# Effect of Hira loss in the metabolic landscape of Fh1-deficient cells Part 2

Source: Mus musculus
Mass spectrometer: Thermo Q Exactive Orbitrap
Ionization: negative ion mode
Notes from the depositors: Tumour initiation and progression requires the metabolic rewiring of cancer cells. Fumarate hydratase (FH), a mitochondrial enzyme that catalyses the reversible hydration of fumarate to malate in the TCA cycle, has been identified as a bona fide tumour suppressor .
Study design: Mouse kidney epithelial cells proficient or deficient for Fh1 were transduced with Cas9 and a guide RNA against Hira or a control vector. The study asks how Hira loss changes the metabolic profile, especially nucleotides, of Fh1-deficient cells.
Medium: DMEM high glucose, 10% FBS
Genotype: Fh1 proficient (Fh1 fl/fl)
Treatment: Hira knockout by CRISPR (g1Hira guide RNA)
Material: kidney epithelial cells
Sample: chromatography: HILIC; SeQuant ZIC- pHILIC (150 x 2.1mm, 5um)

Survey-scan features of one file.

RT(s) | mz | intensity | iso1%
259 | 302.001 | 3.6e5 | -
259 | 247.994 | 1.7e5 | -
259 | 295.034 | 1.1e5 | -
259 | 581.110 | 1.1e5 | -
259 | 131.094 | 9.0e4 | -
259 | 342.135 | 8.9e4 | -
259 | 642.177 | 8.1e4 | -
259 | 792.198 | 7.9e4 | -
260 | 74.991 | 2.2e5 | -
260 | 128.017 | 2.0e5 | -
260 | 128.023 | 1.4e5 | -
260 | 140.986 | 9.9e4 | -
260 | 428.171 | 7.9e4 | -
260 | 461.160 | 7.8e4 | -
260 | 126.056 | 7.2e4 | -
260 | 128.077 | 6.7e4 | -
261 | 98.025 | 7.6e5 | -
261 | 150.017 | 5.5e5 | -
261 | 129.042 | 1.3e5 | -
261 | 141.056 | 8.6e4 | -
263 | 301.042 | 1.8e5 | -
265 | 73.030 | 8.9e5 | -
265 | 317.079 | 2.7e5 | -
265 | 139.023 | 1.2e5 | -
265 | 294.120 | 1.1e5 | -
265 | 108.022 | 7.7e4 | -
265 | 422.219 | 7.3e4 | -
266 | 115.004 | 7.2e5 | -
266 | 116.035 | 5.5e5 | -
266 | 199.098 | 9.1e4 | -
266 | 339.061 | 7.1e4 | -
266 | 160.061 | 6.5e4 | -
268 | 190.010 | 1.2e5 | -
268 | 275.089 | 8.4e4 | -
268 | 211.061 | 7.6e4 | -
268 | 510.246 | 7.3e4 | -
269 | 297.071 | 3.0e5 | -
269 | 165.077 | 1.6e5 | -
270 | 136.040 | 7.6e4 | -
271 | 96.009 | 3.4e5 | -
271 | 146.038 | 1.2e5 | -
271 | 219.167 | 8.5e4 | -
273 | 129.056 | 4.0e5 | 12
273 | 116.072 | 3.7e5 | -
273 | 74.025 | 3.7e5 | -
273 | 126.020 | 2.2e5 | -
273 | 253.050 | 2.0e5 | -
273 | 71.014 | 1.3e5 | -
273 | 144.975 | 6.6e4 | -
274 | 195.044 | 8.7e4 | -
274 | 163.076 | 6.5e4 | -
275 | 144.030 | 4.1e5 | -
275 | 178.072 | 3.5e5 | -
277 | 73.030 | 8.3e5 | -
277 | 130.091 | 2.6e5 | -
277 | 146.051 | 1.7e5 | -
277 | 130.073 | 1.1e5 | -
277 | 328.156 | 1.0e5 | -
277 | 130.105 | 6.9e4 | -
277 | 167.054 | 6.5e4 | -
278 | 130.082 | 3.2e5 | -
278 | 130.094 | 1.2e5 | -
278 | 70.030 | 1.1e5 | -
278 | 130.103 | 1.1e5 | -
278 | 235.155 | 7.9e4 | -
278 | 130.128 | 7.3e4 | -
278 | 80.012 | 7.2e4 | -
278 | 145.062 | 6.5e4 | -
279 | 130.083 | 2.6e5 | -
279 | 147.043 | 1.5e5 | -
279 | 334.126 | 6.9e4 | -
279 | 169.062 | 6.7e4 | -
280 | 84.046 | 1.1e5 | -
280 | 325.156 | 7.2e4 | -
282 | 74.025 | 5.4e5 | -
282 | 357.134 | 3.8e5 | 13
282 | 168.028 | 2.1e5 | -
282 | 335.090 | 1.9e5 | -
282 | 130.101 | 9.1e4 | -
282 | 130.072 | 8.1e4 | -
282 | 146.028 | 8.0e4 | -
282 | 146.062 | 6.9e4 | -
282 | 131.093 | 6.8e4 | -
282 | 130.076 | 6.7e4 | -
283 | 104.035 | 4.2e5 | -
283 | 293.099 | 3.6e5 | 13
283 | 83.025 | 1.2e5 | -
283 | 265.148 | 1.0e5 | -
283 | 146.054 | 1.0e5 | -
283 | 99.020 | 7.9e4 | -
283 | 421.169 | 6.8e4 | -
283 | 380.132 | 6.7e4 | -
284 | 315.081 | 3.2e5 | -
284 | 245.971 | 8.1e4 | -
285 | 149.043 | 1.1e5 | -
285 | 209.042 | 1.0e5 | -
287 | 106.041 | 1.4e5 | -
287 | 355.098 | 1.1e5 | -
287 | 551.242 | 8.3e4 | -
288 | 96.970 | 5.1e5 | -
